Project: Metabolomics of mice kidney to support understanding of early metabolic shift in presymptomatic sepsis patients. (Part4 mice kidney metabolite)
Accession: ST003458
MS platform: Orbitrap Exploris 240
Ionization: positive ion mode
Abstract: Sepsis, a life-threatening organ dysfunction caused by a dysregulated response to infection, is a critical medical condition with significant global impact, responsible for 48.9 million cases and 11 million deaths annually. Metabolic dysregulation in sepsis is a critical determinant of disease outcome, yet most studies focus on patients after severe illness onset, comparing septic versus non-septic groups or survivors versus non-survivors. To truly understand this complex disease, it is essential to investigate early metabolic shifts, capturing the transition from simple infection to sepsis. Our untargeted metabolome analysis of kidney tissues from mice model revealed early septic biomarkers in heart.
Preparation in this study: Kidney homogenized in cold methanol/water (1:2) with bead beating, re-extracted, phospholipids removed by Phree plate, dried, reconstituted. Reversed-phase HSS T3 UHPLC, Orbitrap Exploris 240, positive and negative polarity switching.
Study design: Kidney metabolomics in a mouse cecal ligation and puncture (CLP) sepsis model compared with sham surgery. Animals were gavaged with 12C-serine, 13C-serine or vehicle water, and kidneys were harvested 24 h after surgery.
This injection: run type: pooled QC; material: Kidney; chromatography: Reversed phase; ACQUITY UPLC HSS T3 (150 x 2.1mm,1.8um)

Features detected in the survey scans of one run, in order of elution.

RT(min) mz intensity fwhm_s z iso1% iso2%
6.95 685.136 3.3e5 3 - - -
6.96 829.897 6.9e5 3 2 122 -
6.96 583.369 4.6e5 3 - - -
6.96 723.408 3.8e5 3 3 69 -
6.96 394.234 3.2e5 3 - - -
6.96 546.316 2.9e5 5 - - -
6.96 553.601 2.6e5 3 - - -
6.96 115.075 2.6e5 10 - - -
6.97 794.378 1.2e6 4 2 106 -
6.97 301.152 9.6e5 4 - - -
6.97 451.256 8.2e5 3 - - -
6.97 435.208 8.0e5 3 - - -
6.97 760.400 7.5e5 3 - - -
6.97 933.465 6.6e5 2 - - -
6.97 180.102 6.5e5 3 - - -
6.97 473.237 5.8e5 3 - - -
6.97 729.115 5.5e5 3 - - -
6.97 380.218 4.9e5 3 - - -
6.97 933.405 4.4e5 3 - - -
6.97 547.087 4.4e5 3 - - -
6.97 546.839 4.2e5 3 - - -
6.97 589.983 3.8e5 3 3 99 -
6.97 635.358 3.8e5 3 - - -
6.97 529.921 3.6e5 3 3 64 -
6.97 933.287 3.6e5 3 - - -
6.97 771.417 2.7e5 7 - - -
6.98 459.222 9.1e5 4 - - -
6.98 437.241 9.0e5 3 - - -
6.98 719.428 6.1e5 3 2 104 -
6.98 401.262 5.1e5 3 - - -
6.98 346.234 4.9e5 5 - - -
6.98 611.139 3.9e5 3 - - -
6.98 408.251 3.0e5 7 - - -
6.98 500.262 2.5e5 3 - - -
6.99 826.852 2.1e6 4 - - -
6.99 763.326 2.0e6 3 - - -
6.99 763.479 1.8e6 3 - - -
6.99 763.556 1.4e6 3 - - -
6.99 320.207 1.1e6 3 - - -
6.99 763.095 1.0e6 3 - - -
6.99 311.142 8.6e5 3 - - -
6.99 901.837 8.3e5 3 - - -
6.99 569.378 8.1e5 3 - - -
6.99 763.633 7.9e5 3 - - -
6.99 902.109 7.7e5 3 - - -
6.99 902.291 7.7e5 3 - - -
6.99 708.803 7.0e5 2 - - -
6.99 500.345 5.2e5 3 - - -
6.99 708.873 5.1e5 3 - - -
6.99 610.939 4.6e5 3 - - -
6.99 763.673 4.4e5 3 - - -
6.99 826.434 4.2e5 3 - - -
6.99 141.091 4.2e5 7 - - -
6.99 611.339 3.4e5 3 - - -
6.99 113.096 3.0e5 3 - - -
6.99 763.786 2.9e5 3 - - -
6.99 738.544 2.5e5 3 - - -
7.00 826.769 1.9e6 3 - - -
7.00 763.249 1.7e6 3 - - -
7.00 763.171 1.5e6 3 - - -
7.00 902.020 1.3e6 3 - - -
7.00 213.160 1.3e6 3 - - -
7.00 827.101 1.2e6 3 - - -
7.00 826.687 1.1e6 3 3 158 -
7.00 827.185 1.1e6 3 - - -
7.00 352.166 1.1e6 3 - - -
7.00 901.929 9.8e5 3 - - -
7.00 902.200 9.5e5 3 - - -
7.00 174.112 8.4e5 3 - - -
7.00 76.039 8.0e5 3 - - -
7.00 196.094 7.7e5 3 - - -
7.00 709.018 7.3e5 3 - - -
7.00 901.747 6.7e5 3 - - -
7.00 827.267 6.6e5 4 - - -
7.00 519.600 6.4e5 3 3 81 -
7.00 583.650 5.5e5 3 - - -
7.00 324.190 4.6e5 3 - - -
7.00 557.283 4.2e5 3 2 57 -
7.00 761.023 4.1e5 3 - - -
7.00 765.172 3.8e5 3 - - -
7.00 506.296 3.7e5 3 - - -
7.00 760.622 3.7e5 3 - - -
7.00 736.731 3.0e5 3 - - -
7.00 665.708 2.9e5 3 - - -
7.00 765.016 2.6e5 3 - - -
7.00 828.683 2.6e5 4 - - -
7.01 627.551 1.6e6 4 - - -
7.01 772.383 1.1e6 3 2 83 -
7.01 423.275 8.0e5 3 - - -
7.01 113.060 7.6e5 4 - - -
7.01 522.792 6.4e5 3 3 55 -
7.01 299.110 5.4e5 3 - - -
7.01 760.824 5.1e5 3 - - -
7.01 727.753 3.4e5 3 3 133 -
7.01 845.133 3.3e5 3 - - -
7.01 317.125 3.3e5 5 - - -
7.01 724.543 3.0e5 3 - - -
7.01 417.271 3.0e5 4 - - -
7.01 874.971 2.8e5 3 - - -
7.01 724.401 2.8e5 3 - - -
7.01 797.165 2.7e5 3 - - -
7.01 780.425 2.7e5 9 - - -
7.02 627.350 2.1e6 4 - - -
7.02 783.435 1.6e6 4 1 55 -
7.02 390.740 1.2e6 3 - - -
7.02 626.949 1.1e6 4 1 30 -
7.02 413.183 1.1e6 3 - - -
7.02 823.686 1.0e6 3 1 68 -
7.02 391.201 1.0e6 3 - - -
7.02 627.751 9.2e5 3 - - -
7.02 585.373 7.7e5 3 - - -
7.02 227.212 6.3e5 3 - - -
7.02 570.847 6.0e5 3 - - -
7.02 522.960 5.5e5 3 - - -
7.02 914.157 4.3e5 3 - - -
7.02 789.430 3.8e5 4 - - -
7.02 789.181 3.6e5 3 - - -
7.02 796.912 2.5e5 5 - - -
7.02 491.913 2.5e5 3 - - -
7.04 823.937 2.1e6 3 2 69 -
7.04 629.953 2.1e6 4 - - -
7.04 824.188 2.0e6 3 - - -
7.04 736.865 1.7e6 3 2 77 -
7.04 625.896 1.6e6 3 2 70 -
7.04 299.140 1.4e6 3 - - -
7.04 364.223 1.3e6 3 - - -
7.04 629.752 1.1e6 4 - - -
7.04 445.288 1.0e6 2 - - -
7.04 659.351 7.8e5 3 - - -
7.04 630.554 6.0e5 3 - - -
7.04 762.413 5.6e5 3 - - -
7.04 659.151 5.5e5 3 - - -
7.04 659.752 5.4e5 3 - - -
7.04 230.139 5.1e5 3 - - -
7.04 386.205 5.0e5 3 - - -
7.04 747.421 4.9e5 3 - - -
7.04 441.308 4.1e5 3 - - -
7.04 525.128 4.1e5 3 3 78 -
7.04 786.091 3.9e5 3 - - -
7.04 524.961 3.9e5 3 3 132 -
7.04 588.834 3.7e5 3 - - -
7.04 398.208 3.2e5 3 - - -
7.04 447.264 3.0e5 5 - - -
7.05 786.938 1.7e6 3 2 131 -
7.05 630.153 1.7e6 3 - - -
7.05 967.518 1.4e6 3 - - -
7.05 630.354 1.4e6 3 - - -
7.05 774.215 1.1e6 3 - - -
7.05 203.121 9.8e5 3 - - -
7.05 376.225 9.8e5 6 - - -
7.05 111.117 7.8e5 3 - - -
7.05 187.090 7.8e5 3 - - -
7.05 968.020 6.9e5 3 - - -
7.05 967.016 6.2e5 3 - - -
7.05 800.399 5.9e5 3 - - -
7.05 741.413 5.7e5 3 1 39 -
7.05 69.070 4.9e5 3 - - -
7.05 830.439 2.7e5 3 - - -
7.05 786.424 2.7e5 3 - - -
7.05 158.118 2.6e5 3 - - -
7.06 967.267 1.1e6 3 2 103 -
7.06 774.015 1.0e6 5 - - -
7.06 467.302 9.1e5 3 - - -
7.06 774.415 7.9e5 3 - - -
7.06 673.232 4.1e5 3 - - -
7.06 213.110 2.9e5 3 - - -
7.06 512.345 2.5e5 3 - - -
7.07 683.215 7.2e5 3 3 64 -
7.07 677.131 7.0e5 3 - - -
7.07 676.630 4.7e5 4 - - -
7.07 378.239 4.3e5 5 - - -
7.07 697.416 4.2e5 3 - - -
7.07 325.222 4.2e5 5 - - -
7.07 673.089 3.3e5 3 - - -
7.08 311.143 1.9e6 3 - - -
7.08 721.233 1.9e6 3 - - -
7.08 443.323 1.5e6 3 - - -
7.08 865.479 1.3e6 3 - - -
7.08 721.066 1.3e6 3 3 113 -
7.08 588.656 1.1e6 3 - - -
7.08 721.567 1.1e6 3 - - -
7.08 865.078 1.1e6 3 - - -
7.08 865.278 1.0e6 3 - - -
7.08 602.623 9.2e5 3 3 100 -
7.08 903.430 8.3e5 3 2 111 -
7.08 676.880 7.4e5 4 2 60 -
7.08 865.679 6.9e5 3 - - -
7.08 819.858 6.5e5 3 - - -
7.08 819.656 6.5e5 3 - - -
7.08 683.048 5.8e5 3 3 93 -
7.08 720.899 5.8e5 3 - - -
7.08 819.457 5.7e5 3 - - -
7.08 683.643 5.6e5 3 - - -
7.08 705.307 5.4e5 3 - - -
7.08 864.877 5.1e5 3 1 77 -
7.08 820.055 4.1e5 3 - - -
7.08 782.109 3.3e5 5 3 134 -
7.08 689.371 3.2e5 3 - - -
7.08 819.251 2.8e5 5 - - -
7.09 846.067 2.2e6 3 - - -
7.09 845.967 2.0e6 3 - - -
7.09 845.868 1.9e6 3 - - -
7.09 769.243 1.8e6 3 - - -
7.09 769.427 1.5e6 3 - - -
7.09 769.335 1.5e6 3 - - -
7.09 939.851 1.4e6 3 - - -
7.09 769.061 1.3e6 3 - - -
7.09 769.152 1.3e6 4 - - -
7.09 449.276 1.2e6 4 - - -
7.09 845.766 1.2e6 3 2 108 -
7.09 846.368 9.0e5 3 - - -
7.09 769.518 8.9e5 3 1 54 24
7.09 768.971 8.7e5 3 - - -
7.09 551.959 8.3e5 2 3 120 -
7.09 705.140 8.2e5 3 - - -
7.09 489.315 8.2e5 3 - - -
7.09 705.057 7.8e5 3 3 70 -
7.09 846.567 6.9e5 3 - - -
7.09 616.388 6.9e5 4 3 137 -
7.09 471.258 6.6e5 4 - - -
7.09 940.185 6.2e5 3 - - -
7.09 756.419 6.2e5 3 2 120 -
7.09 846.466 5.9e5 3 1 68 -
7.09 939.629 5.4e5 3 3 121 -
7.09 768.880 5.4e5 3 - - -
7.09 664.331 4.7e5 4 2 75 -
7.09 434.785 4.3e5 3 - - -
7.09 856.452 4.3e5 3 - - -
7.09 762.813 3.9e5 5 - - -
7.09 504.616 3.9e5 3 - - -
7.09 953.012 3.9e5 4 2 82 -
7.09 762.610 3.4e5 3 - - -
7.09 530.302 3.2e5 5 - - -
7.09 845.665 3.1e5 4 - - -
7.09 952.761 3.1e5 4 - - -
7.09 84.960 2.4e5 100 - - -
7.10 771.446 1.6e6 3 2 85 -
7.10 846.167 1.5e6 4 - - -
7.10 86.096 1.4e6 5 - - -
7.10 824.962 1.3e6 3 2 103 -
7.10 838.429 1.2e6 4 2 88 -
7.10 819.963 1.2e6 3 2 71 -
7.10 824.712 1.1e6 3 2 124 -
7.10 812.942 9.5e5 3 2 119 -
7.10 837.974 9.4e5 3 - - -
7.10 837.725 8.6e5 3 2 62 -
7.10 670.580 7.9e5 3 - - -
7.10 769.609 6.4e5 5 1 63 -
7.10 819.713 5.7e5 3 - - -
7.10 705.224 5.7e5 5 - - -
7.10 759.998 5.6e5 3 - - -
7.10 785.187 4.7e5 3 - - -
7.10 939.740 4.4e5 3 3 108 -
7.10 759.800 4.1e5 3 - - -
7.10 771.152 3.7e5 4 - - -
7.10 705.474 3.7e5 3 - - -
7.10 837.475 3.4e5 3 - - -
7.10 827.690 3.3e5 3 - - -
7.10 723.403 2.9e5 9 - - -
7.11 656.173 1.0e6 3 - - -
7.11 777.219 1.0e6 3 - - -
7.11 656.373 9.6e5 3 - - -
7.11 820.214 9.5e5 3 - - -
7.11 748.050 9.2e5 3 3 115 -
7.11 670.381 8.2e5 3 - - -
7.11 511.328 7.8e5 3 - - -
7.11 838.775 7.7e5 2 - - -
7.11 777.420 6.9e5 8 - - -
7.11 784.939 6.6e5 3 - - -
7.11 620.009 6.0e5 3 - - -
7.11 544.317 5.8e5 3 - - -
7.11 647.684 3.8e5 3 - - -
7.11 186.112 3.6e5 3 - - -
7.11 779.410 3.4e5 4 - - -
7.12 146.118 2.0e6 5 - - -
7.12 852.944 1.9e6 3 - - -
7.12 971.021 1.3e6 3 - - -
7.12 970.771 1.3e6 3 2 76 -
7.12 777.018 1.2e6 3 - - -
7.12 698.908 1.1e6 3 - - -
7.12 776.819 1.1e6 3 - - -
7.12 852.442 1.0e6 3 1 56 -
7.12 752.678 1.0e6 3 - - -
7.12 533.341 9.1e5 3 - - -
7.12 770.095 8.6e5 3 3 109 -
7.12 682.355 8.1e5 3 - - -
7.12 971.523 7.2e5 3 - - -
7.12 466.274 7.1e5 3 - - -
7.12 752.927 6.5e5 3 - - -
7.12 970.519 6.3e5 3 - - -
7.12 776.618 6.3e5 3 - - -
7.12 539.378 5.6e5 3 - - -
7.12 297.158 5.4e5 5 - - -
7.12 753.181 3.7e5 3 - - -
7.12 227.175 3.6e5 5 - - -
7.12 796.107 3.2e5 3 3 218 -
7.12 199.181 2.6e5 11 - - -
7.13 745.577 2.1e6 3 3 105 -
7.13 159.065 2.1e6 5 - - -
7.13 821.709 1.9e6 3 - - -
7.13 845.918 1.8e6 3 2 110 -
7.13 852.695 1.8e6 3 2 65 -
7.13 894.892 1.6e6 3 - - -
7.13 507.318 1.5e6 3 - - -
7.13 564.281 1.4e6 3 3 88 -
7.13 894.691 1.3e6 5 - - -
7.13 894.492 1.3e6 3 - - -
7.13 746.079 1.2e6 3 - - -
7.13 895.092 1.2e6 3 - - -
7.13 821.207 1.0e6 3 - - -
7.13 529.300 9.8e5 3 - - -
7.13 745.410 7.5e5 3 - - -
7.13 335.134 4.6e5 3 - - -
7.13 682.556 4.4e5 3 - - -
7.13 684.880 3.5e5 3 - - -
7.13 628.357 3.4e5 3 - - -
7.13 429.308 3.2e5 4 - - -
7.13 724.102 2.7e5 3 - - -
7.15 807.203 1.7e6 3 2 70 -
7.15 806.952 1.1e6 3 2 119 -
7.15 638.691 1.0e6 3 3 81 -
7.15 229.227 9.0e5 3 - - -
7.15 555.355 7.6e5 3 - - -
7.15 229.143 4.5e5 3 - - -
7.15 765.613 3.9e5 3 - - -
7.15 835.445 3.1e5 6 - - -
7.15 773.178 2.8e5 3 - - -
7.16 764.745 1.6e6 3 - - -
7.16 697.899 1.5e6 3 2 55 -
7.16 698.149 1.4e6 3 - - -
7.16 764.856 1.3e6 3 - - -
7.16 750.296 1.1e6 3 3 106 -
7.16 688.371 1.1e6 3 - - -
7.16 765.080 9.0e5 3 - - -
7.16 675.368 9.0e5 3 - - -
7.16 764.633 8.6e5 3 3 115 -
7.16 374.229 8.3e5 3 - - -
7.16 697.648 7.8e5 3 1 64 -
7.16 844.207 7.0e5 3 - - -
7.16 577.367 6.9e5 3 - - -
7.16 844.082 5.5e5 3 - - -
7.16 756.879 5.0e5 3 - - -
7.16 757.130 4.3e5 3 - - -
7.16 169.122 4.1e5 6 - - -
7.16 815.455 3.2e5 3 - - -
7.16 843.958 3.2e5 3 2 98 -
7.16 81.070 2.8e5 5 - - -
7.16 186.149 2.7e5 3 - - -
7.17 823.090 1.2e6 3 - - -
7.17 675.568 1.1e6 3 - - -
7.17 750.407 1.1e6 3 3 69 -
7.17 675.467 1.0e6 4 - - -
7.17 688.471 1.0e6 3 - - -
7.17 865.474 9.4e5 3 3 103 -
7.17 705.649 9.0e5 3 - - -
7.17 822.921 8.9e5 3 3 102 -
7.17 688.271 8.8e5 3 2 61 -
7.17 688.672 8.2e5 3 - - -
7.17 705.506 8.1e5 3 - - -
7.17 536.342 8.1e5 3 - - -
7.17 705.792 8.0e5 3 - - -
7.17 614.839 8.0e5 3 - - -
7.17 107.085 7.3e5 5 - - -
7.17 358.270 6.6e5 7 - - -
7.17 823.424 6.5e5 3 - - -
7.17 750.184 5.6e5 5 3 193 -
7.17 223.130 5.4e5 5 - - -
7.17 844.331 5.4e5 3 - - -
7.17 675.266 5.3e5 3 2 133 -
7.17 830.357 4.9e5 3 - - -
7.17 860.462 4.9e5 6 - - -
7.17 860.209 3.9e5 3 - - -
7.17 917.445 3.7e5 3 - - -
7.17 706.223 3.5e5 3 - - -
7.17 168.138 3.4e5 4 - - -
7.17 659.176 2.6e5 3 - - -
7.18 378.239 1.9e6 3 - - -
7.18 647.849 9.6e5 3 - - -
7.18 811.083 7.9e5 2 3 92 -
7.18 695.501 7.8e5 3 - - -
7.18 688.572 7.8e5 3 - - -
7.18 151.112 7.7e5 5 - - -
7.18 648.099 7.6e5 3 - - -
7.18 695.357 7.5e5 3 - - -
7.18 777.310 6.9e5 3 - - -
7.18 834.440 6.6e5 3 2 91 -
7.18 777.532 6.0e5 3 - - -
7.18 195.099 5.9e5 3 - - -
7.18 699.781 5.7e5 3 - - -
7.18 400.221 5.7e5 3 - - -
7.18 973.297 5.5e5 3 - - -
7.18 973.498 5.3e5 4 - - -
7.18 699.579 5.2e5 3 - - -
7.18 218.139 5.2e5 3 - - -
7.18 695.788 4.7e5 2 - - -
7.18 973.098 4.7e5 3 - - -
7.18 794.852 4.7e5 4 - - -
7.18 863.465 3.6e5 4 - - -
7.18 830.456 3.2e5 5 - - -
7.18 699.979 3.1e5 3 - - -
